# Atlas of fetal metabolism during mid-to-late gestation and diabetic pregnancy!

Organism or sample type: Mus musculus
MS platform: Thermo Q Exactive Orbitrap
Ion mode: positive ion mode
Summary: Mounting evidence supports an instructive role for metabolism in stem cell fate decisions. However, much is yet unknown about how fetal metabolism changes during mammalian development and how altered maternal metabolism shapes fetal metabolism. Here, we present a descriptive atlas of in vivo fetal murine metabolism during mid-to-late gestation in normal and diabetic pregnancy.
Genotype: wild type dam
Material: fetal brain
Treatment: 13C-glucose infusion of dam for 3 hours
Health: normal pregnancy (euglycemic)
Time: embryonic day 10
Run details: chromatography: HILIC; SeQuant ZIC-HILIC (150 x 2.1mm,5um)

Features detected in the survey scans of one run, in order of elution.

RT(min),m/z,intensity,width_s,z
0.24,232.190,4.8e3,65,-
0.35,212.126,3.5e4,20,-
0.35,244.932,4.9e3,20,-
0.41,212.071,1.5e4,34,-
0.46,166.049,4.9e3,41,-
0.46,239.128,4.6e3,31,-
0.46,161.092,4.6e3,24,-
0.52,224.091,5.1e3,51,-
0.58,104.082,5.5e3,20,-
0.58,173.136,4.7e3,44,-
0.58,180.113,4.6e3,20,-
0.58,122.096,4.4e3,31,-
0.63,234.116,5.1e3,20,-
0.69,515.985,5.0e3,58,-
0.69,486.279,4.8e3,31,-
0.80,212.049,1.0e4,27,-
0.80,139.075,5.3e3,20,-
0.80,468.387,5.1e3,41,-
0.80,179.106,4.9e3,48,-
0.80,116.107,4.8e3,41,-
0.86,212.072,1.3e4,17,-
0.86,243.195,5.2e3,37,-
0.86,138.091,4.7e3,54,-
0.86,258.205,4.6e3,24,-
0.91,212.062,5.1e4,34,-
0.91,212.014,3.0e4,34,-
0.91,283.102,5.2e3,51,-
0.91,137.132,5.0e3,30,-
0.91,350.610,4.8e3,31,-
0.91,193.143,4.7e3,27,-
0.91,157.060,4.6e3,34,-
0.91,284.293,4.3e3,30,-
0.97,134.081,5.2e3,31,-
0.97,229.126,5.0e3,27,-
0.97,139.086,4.9e3,31,-
0.97,421.198,4.7e3,20,-
0.97,299.159,4.4e3,41,-
0.97,262.123,4.3e3,27,-
1.03,317.153,8.0e3,58,-
1.03,250.179,6.8e3,37,-
1.03,104.042,6.1e3,24,-
1.03,210.071,5.5e3,31,-
1.03,645.123,5.4e3,48,-
1.03,104.059,5.2e3,24,-
1.03,253.058,5.2e3,17,-
1.03,232.039,4.8e3,34,-
1.08,243.137,1.4e4,65,-
1.08,194.153,5.4e3,21,-
1.08,180.981,5.1e3,24,-
1.08,173.128,4.2e3,27,-
1.14,171.171,6.0e3,17,-
1.14,171.053,4.6e3,17,-
1.20,212.128,5.7e4,74,-
1.20,212.175,3.7e4,14,-
1.20,212.053,2.5e4,41,-
1.20,461.138,1.2e4,71,-
1.20,104.074,5.1e3,54,-
1.20,135.116,4.8e3,34,-
1.20,111.080,4.7e3,37,-
1.41,834.525,1.7e5,12,-
1.46,81.170,2.6e5,17,-
1.46,738.504,2.5e5,28,-
1.46,778.535,2.5e5,11,-
1.46,87.399,2.4e5,20,-
1.46,745.555,2.4e5,31,-
1.46,84.061,2.3e5,17,-
1.46,89.618,2.1e5,17,-
1.46,85.507,1.8e5,14,-
1.46,568.455,1.8e5,17,-
1.50,81.618,2.8e5,22,-
1.50,509.277,2.7e5,26,-
1.50,87.063,2.2e5,20,-
1.50,133.101,1.8e5,17,-
1.55,488.357,2.9e5,14,-
1.55,532.383,2.5e5,11,-
1.55,78.503,2.2e5,17,-
1.55,296.294,2.1e5,25,-
1.55,90.066,1.9e5,17,-
1.60,744.587,2.9e5,28,-
1.60,382.278,2.8e5,11,-
1.60,281.247,2.7e5,14,-
1.60,141.136,2.7e5,25,-
1.60,70.820,2.6e5,25,-
1.60,118.065,2.4e5,23,-
1.60,793.554,2.3e5,31,-
1.60,279.231,2.0e5,17,-
1.60,326.304,1.6e5,22,-
1.64,149.023,2.8e5,34,-
1.64,442.336,2.8e5,20,-
1.64,563.371,2.6e5,17,-
1.64,502.294,2.5e5,23,-
1.64,295.226,2.4e5,17,-
1.64,81.069,2.4e5,31,-
1.64,778.570,2.0e5,25,-
1.69,135.116,2.8e5,25,-
1.69,332.315,2.6e5,14,-
1.69,355.283,2.4e5,20,-
1.69,119.048,2.0e5,20,-
1.69,440.321,2.0e5,14,-
1.74,348.310,2.9e5,46,-
1.74,196.169,2.7e5,31,-
1.74,248.164,2.5e5,17,-
1.74,224.200,2.3e5,25,-
1.74,171.101,2.2e5,14,-
1.78,199.132,2.9e5,23,-
1.78,482.323,2.5e5,23,-
1.78,272.257,2.5e5,23,-
1.78,255.158,2.4e5,23,-
1.78,115.075,1.8e5,26,-
1.78,229.143,1.8e5,23,-
1.83,280.294,2.8e5,20,-
1.83,563.634,2.7e5,17,-
1.83,388.253,2.6e5,14,-
1.83,244.190,2.6e5,23,-
1.83,262.164,2.3e5,23,-
1.83,274.083,2.1e5,14,-
1.83,216.195,2.1e5,14,-
1.83,258.270,2.1e5,26,-
1.83,742.635,1.7e5,23,-
1.83,185.117,1.7e5,23,-
1.88,280.228,2.5e5,17,-
1.88,280.327,2.1e5,34,-
1.88,223.153,2.1e5,17,-
1.88,269.128,2.1e5,17,-
1.88,173.117,1.5e5,17,-
1.93,292.211,2.7e5,11,-
1.97,218.138,2.4e5,21,-
1.97,139.111,2.2e5,20,-
1.97,193.093,1.7e5,15,-
1.97,230.139,1.7e5,163,-
1.97,167.106,1.3e5,29,-
1.97,285.132,1.2e5,11,-
2.02,204.122,2.8e5,65,-
2.02,244.154,1.7e5,15,-
2.02,125.096,1.0e5,15,-
2.12,302.244,1.6e5,48,-
2.17,151.096,2.4e5,40,-
2.17,197.093,2.2e5,34,-
2.17,162.112,1.9e5,18,-
2.17,168.122,1.7e5,34,-
2.17,194.117,1.4e5,308,-
2.17,125.071,1.1e5,30,-
2.17,383.325,9.9e4,71,-
2.17,282.109,8.4e4,28,-
2.22,173.128,2.6e5,34,-
2.22,590.358,1.6e5,30,1
2.22,172.116,1.6e5,245,-
2.22,134.081,8.6e4,28,-
2.22,804.549,8.6e4,31,-
2.22,314.146,7.7e4,141,-
2.22,251.048,7.4e4,34,-
2.27,385.341,2.6e5,80,-
2.27,313.320,2.4e5,88,-
2.27,100.076,1.2e5,40,-
2.27,171.120,1.1e5,49,-
2.32,132.102,1.3e5,37,-
2.32,579.366,1.1e5,25,-
2.37,282.400,2.6e5,15,-
2.37,282.335,2.3e5,18,-
2.37,172.096,2.1e5,52,-
2.37,192.227,2.0e5,21,-
2.37,296.097,1.4e5,40,-
2.37,136.061,1.4e5,37,-
2.37,353.265,1.3e5,68,-
2.37,382.300,1.0e5,68,-
2.37,86.060,9.5e4,68,-
2.37,304.211,9.5e4,58,-
2.37,112.087,7.3e4,81,-
2.37,101.071,6.5e4,21,-
2.37,391.283,5.7e4,34,-
2.37,433.329,5.4e4,72,-
2.43,282.214,1.2e5,15,-
2.43,218.174,1.1e5,47,-
2.43,214.252,5.8e4,25,-
2.43,131.070,4.0e4,43,-
2.47,190.107,2.9e5,236,-
2.47,272.294,1.6e5,49,-
2.47,120.065,8.0e4,37,-
2.47,217.106,6.6e4,135,-
2.47,83.061,6.4e4,46,-
2.47,261.120,5.3e4,87,-
2.47,228.159,3.6e4,16,-
2.53,240.143,2.8e5,46,-
2.53,404.326,9.9e4,19,-
2.53,154.990,9.6e4,65,-
2.53,282.409,7.6e4,22,-
2.53,343.314,6.5e4,59,-
2.53,150.058,6.2e4,31,-
2.53,330.169,5.7e4,34,-
2.58,159.112,8.2e4,59,-
2.58,102.055,7.4e4,31,-
2.58,136.021,6.4e4,87,-
2.58,245.099,6.3e4,31,-
2.58,247.172,5.9e4,46,-
2.58,207.123,5.0e4,81,-
2.63,192.068,2.1e5,52,-
2.63,130.086,1.9e5,52,-
2.63,144.982,1.3e5,217,-
2.63,210.133,8.3e4,31,-
2.63,97.040,7.1e4,22,-
